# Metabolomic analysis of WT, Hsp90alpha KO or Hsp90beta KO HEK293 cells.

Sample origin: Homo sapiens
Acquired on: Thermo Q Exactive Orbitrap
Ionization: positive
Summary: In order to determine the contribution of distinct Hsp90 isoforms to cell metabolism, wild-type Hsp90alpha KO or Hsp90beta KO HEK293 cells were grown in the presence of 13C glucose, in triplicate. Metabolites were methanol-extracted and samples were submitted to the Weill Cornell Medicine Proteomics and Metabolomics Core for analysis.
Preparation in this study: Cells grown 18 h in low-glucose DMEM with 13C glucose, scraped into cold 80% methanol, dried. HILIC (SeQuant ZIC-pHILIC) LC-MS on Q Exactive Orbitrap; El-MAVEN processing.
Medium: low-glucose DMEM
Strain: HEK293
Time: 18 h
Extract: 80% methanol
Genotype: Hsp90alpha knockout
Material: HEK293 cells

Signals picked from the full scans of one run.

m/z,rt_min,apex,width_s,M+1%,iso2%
236.123,10.73,6.6e4,11,-,-
404.056,10.73,6.6e4,6,-,-
126.066,10.73,6.5e4,11,-,-
128.107,10.73,6.3e4,13,-,-
97.040,10.73,6.1e4,14,-,-
364.117,10.73,5.8e4,11,-,-
136.112,10.73,5.7e4,20,-,-
168.066,10.73,5.4e4,8,-,-
256.095,10.73,5.4e4,8,-,-
229.227,10.73,4.9e4,14,-,-
150.014,10.75,2.8e5,8,-,-
451.239,10.75,2.3e5,10,-,-
105.042,10.75,2.1e5,26,-,-
389.177,10.75,2.0e5,11,-,-
347.085,10.75,1.5e5,6,-,-
113.071,10.75,1.3e5,11,-,-
147.112,10.75,1.3e5,26,-,-
138.055,10.75,1.1e5,21,-,-
107.047,10.75,1.1e5,11,-,-
162.076,10.75,1.0e5,15,-,-
478.136,10.75,9.8e4,5,-,-
284.080,10.75,9.8e4,12,-,-
455.198,10.75,8.4e4,7,-,-
412.101,10.75,8.0e4,7,-,-
114.055,10.75,7.9e4,8,-,-
219.097,10.75,7.6e4,6,-,-
152.070,10.75,7.2e4,24,-,-
342.073,10.75,6.8e4,6,-,-
181.081,10.75,5.6e4,6,-,-
164.074,10.75,5.3e4,6,-,-
174.160,10.75,4.8e4,6,-,-
243.043,10.75,4.4e4,6,-,-
167.081,10.75,4.3e4,18,-,-
300.082,10.77,3.3e5,6,-,-
204.086,10.77,2.7e5,12,-,-
404.161,10.77,2.6e5,12,23,-
272.079,10.77,2.5e5,10,-,-
177.100,10.77,2.0e5,7,-,-
222.107,10.77,1.9e5,11,-,-
361.171,10.77,1.2e5,7,-,-
150.058,10.77,1.2e5,15,-,-
144.066,10.77,1.1e5,24,-,-
234.097,10.77,1.1e5,8,-,-
330.073,10.77,1.0e5,11,-,-
234.076,10.77,1.0e5,6,-,-
141.066,10.77,9.7e4,31,-,-
277.096,10.77,9.1e4,6,-,-
402.154,10.77,7.8e4,11,-,-
241.049,10.77,6.7e4,14,-,-
301.133,10.77,6.6e4,5,-,-
70.065,10.77,5.9e4,6,-,-
124.076,10.77,5.3e4,8,-,-
158.117,10.77,5.1e4,11,-,-
265.085,10.77,2.9e4,11,-,-
260.074,10.79,2.5e5,6,-,-
243.108,10.79,2.0e5,7,-,-
208.091,10.79,9.7e4,5,-,-
280.095,10.79,7.6e4,5,-,-
170.096,10.79,7.3e4,11,-,-
220.118,10.79,6.5e4,10,-,-
420.259,10.79,6.3e4,18,-,-
331.069,10.81,3.7e5,6,-,-
492.195,10.81,2.5e5,5,-,-
220.082,10.81,2.4e5,23,-,-
461.165,10.81,2.1e5,6,-,-
399.129,10.81,2.1e5,8,-,-
207.058,10.81,1.8e5,6,-,-
869.163,10.81,1.6e5,5,-,-
246.119,10.81,1.6e5,5,-,-
498.215,10.81,1.4e5,5,-,-
309.087,10.81,1.3e5,6,-,-
263.049,10.81,1.2e5,5,-,-
98.983,10.83,4.0e5,5,-,-
297.588,10.83,3.6e5,6,-,-
359.168,10.83,3.5e5,6,-,-
222.029,10.83,2.1e5,5,-,-
183.733,10.83,1.3e5,11,-,-
329.005,10.83,1.3e5,23,-,-
480.654,10.85,3.3e5,5,-,-
386.112,10.85,3.0e5,6,-,-
379.118,10.85,2.5e5,12,-,-
389.345,10.85,2.3e5,31,-,-
477.161,10.85,1.7e5,11,-,-
140.011,10.85,1.5e5,19,-,-
469.662,10.87,2.3e5,7,-,-
130.722,10.87,2.3e5,12,-,-
100.355,10.87,2.1e5,12,-,-
100.353,10.87,1.4e5,6,-,-
184.052,10.89,3.2e5,8,-,-
562.184,10.89,2.8e5,5,-,-
184.009,10.89,2.5e5,14,-,-
744.262,10.89,1.8e5,5,-,-
534.146,10.89,7.5e4,7,-,-
135.001,10.91,3.8e5,7,-,-
242.126,10.91,3.3e5,12,-,-
652.728,10.91,2.7e5,6,-,-
916.337,10.91,2.5e5,5,-,-
104.106,10.91,2.3e5,6,-,-
550.706,10.91,2.1e5,4,-,-
92.136,10.91,8.6e4,6,-,-
